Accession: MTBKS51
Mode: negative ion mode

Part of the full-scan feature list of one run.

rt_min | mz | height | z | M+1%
10.85 | 439.941 | 9.1e0 | - | -
10.86 | 138.872 | 8.1e0 | - | -
10.86 | 146.937 | 8.1e0 | - | -
10.88 | 127.869 | 2.9e1 | - | -
10.88 | 177.845 | 8.1e0 | - | -
10.88 | 125.871 | 3.6e1 | - | -
10.88 | 174.828 | 2.3e1 | - | -
10.88 | 114.932 | 1.3e1 | - | -
10.90 | 160.843 | 5.3e1 | - | -
10.90 | 159.867 | 1.4e1 | - | -
10.91 | 197.808 | 7.2e1 | - | -
10.91 | 174.874 | 7.1e0 | - | -
10.92 | 168.838 | 4.1e1 | - | -
10.93 | 122.893 | 6.1e0 | - | -
10.93 | 265.150 | 1.8e1 | - | -
10.93 | 485.262 | 9.1e0 | - | -
10.94 | 170.835 | 5.4e1 | - | -
10.95 | 195.811 | 6.9e1 | - | -
10.97 | 117.928 | 2.1e1 | - | -
10.97 | 143.865 | 1.1e1 | - | -
10.98 | 162.840 | 5.7e1 | - | -
10.98 | 206.975 | 1.0e1 | - | -
10.98 | 103.921 | 9.1e0 | - | -
10.98 | 241.793 | 9.1e0 | - | -
10.99 | 127.872 | 3.0e1 | - | -
11.00 | 265.147 | 1.8e1 | - | -
11.03 | 118.988 | 6.6e0 | - | -
11.04 | 199.801 | 4.1e1 | - | -
11.04 | 164.836 | 1.9e1 | - | -
11.04 | 174.829 | 2.9e1 | - | -
11.04 | 162.978 | 8.1e0 | - | -
11.05 | 177.849 | 1.0e1 | - | -
11.06 | 114.934 | 8.1e0 | - | -
11.09 | 100.933 | 1.9e1 | - | -
11.09 | 125.870 | 3.0e1 | - | -
11.09 | 118.994 | 7.2e0 | - | -
11.11 | 127.868 | 2.6e1 | - | -
11.11 | 136.877 | 1.6e1 | - | -
11.15 | 199.806 | 3.6e1 | - | -
11.15 | 176.832 | 1.0e1 | - | -
